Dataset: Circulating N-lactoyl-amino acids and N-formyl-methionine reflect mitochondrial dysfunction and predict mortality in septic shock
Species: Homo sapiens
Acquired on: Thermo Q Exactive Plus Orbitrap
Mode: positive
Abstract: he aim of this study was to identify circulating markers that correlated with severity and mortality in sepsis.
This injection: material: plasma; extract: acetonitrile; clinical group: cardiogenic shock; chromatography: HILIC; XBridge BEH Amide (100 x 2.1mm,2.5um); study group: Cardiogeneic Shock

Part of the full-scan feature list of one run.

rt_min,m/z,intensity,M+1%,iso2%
5.84,433.004,9.6e7,11,2
5.84,515.007,6.1e7,12,3
5.84,597.010,3.2e7,15,4
5.84,679.013,1.9e7,20,5
5.84,146.019,1.4e7,5,-
5.84,761.016,1.1e7,22,6
5.84,784.977,7.2e6,20,3
5.84,843.019,7.0e6,23,9
5.84,567.989,5.6e6,12,-
5.84,526.988,5.3e6,9,-
5.84,866.980,4.7e6,23,-
5.84,608.990,4.0e6,14,-
5.84,925.022,3.8e6,22,-
5.84,649.992,3.0e6,16,-
5.84,690.993,2.9e6,12,-
5.84,948.983,2.6e6,24,-
5.84,731.995,2.3e6,13,-
5.84,743.976,2.1e6,18,-
5.84,772.996,1.7e6,15,-
5.84,527.489,1.4e6,37,-
5.84,609.492,1.3e6,40,-
5.84,825.979,1.3e6,-,-
5.86,267.110,1.7e6,15,-
5.86,568.491,1.7e6,38,-
5.88,229.154,5.1e6,11,-
5.88,251.136,2.8e6,-,-
5.88,269.014,2.4e6,-,-
5.88,333.139,1.4e6,-,-
5.91,191.040,3.5e7,6,-
5.91,169.058,2.0e7,6,-
5.91,147.076,1.3e7,6,-
5.91,355.046,1.0e7,10,-
5.91,130.050,9.8e6,6,-
5.91,273.043,9.1e6,6,-
5.91,437.049,5.1e6,12,-
5.91,519.052,4.3e6,18,-
5.91,601.055,3.7e6,16,-
5.91,295.025,2.8e6,10,-
5.91,151.048,2.4e6,-,-
5.91,379.007,2.1e6,-,-
5.91,84.044,2.0e6,-,-
5.91,213.022,2.0e6,-,-
5.91,683.058,1.8e6,18,-
5.91,152.032,1.7e6,-,-
5.91,461.010,1.5e6,17,-
5.91,625.016,1.3e6,-,-
5.95,178.059,3.7e6,-,-
5.95,200.040,3.4e6,-,-
5.97,156.077,3.0e6,7,-
5.97,314.020,1.4e6,-,-
5.99,104.992,3.1e8,-,-
5.99,153.024,6.2e6,-,-
5.99,150.014,3.5e6,-,-
5.99,317.030,2.3e6,-,-
6.01,104.107,9.1e6,5,-
6.01,280.092,4.2e6,8,-
6.01,177.024,3.7e6,-,-
6.01,362.094,1.5e6,-,-
6.01,269.010,1.5e6,-,-
6.03,146.117,1.2e7,7,-
6.03,168.099,3.9e6,8,-
6.03,250.102,2.4e6,-,-
6.03,128.957,1.7e6,-,-
6.11,170.092,1.4e7,9,-
6.11,198.085,6.2e6,6,-
6.11,214.056,6.2e6,8,-
6.11,220.067,5.4e6,7,-
6.11,192.024,2.6e6,-,-
6.11,176.103,2.5e6,-,-
6.11,378.062,2.5e6,13,-
6.11,296.059,2.2e6,10,-
6.11,214.006,2.2e6,-,-
6.11,384.072,1.8e6,-,-
6.11,302.070,1.7e6,-,-
6.11,159.076,1.5e6,-,-
6.11,148.060,1.4e6,-,-
6.12,160.133,1.2e7,7,-
6.12,182.115,2.1e6,-,-
6.14,210.956,3.1e6,-,-
6.14,264.118,1.8e6,-,-
6.16,226.988,5.5e7,-,-
6.16,480.926,4.3e6,-,-
6.16,673.953,2.2e6,-,-
6.16,685.934,1.7e6,-,-
6.16,755.956,1.7e6,-,-
6.16,129.957,1.6e6,-,-
6.16,603.931,1.3e6,-,-
6.16,187.004,1.3e6,-,-
6.18,591.950,2.3e6,-,-
6.22,374.962,2.8e7,8,2
6.22,538.968,2.4e7,12,2
6.22,620.971,1.6e7,13,3
6.22,679.013,1.6e7,17,-
6.22,702.974,1.3e7,-,-
6.22,761.016,9.0e6,23,6
6.22,567.989,5.6e6,-,-
6.22,843.019,5.1e6,22,-
6.22,526.988,4.8e6,-,-
6.22,497.967,3.9e6,30,-
6.22,608.991,3.9e6,10,-
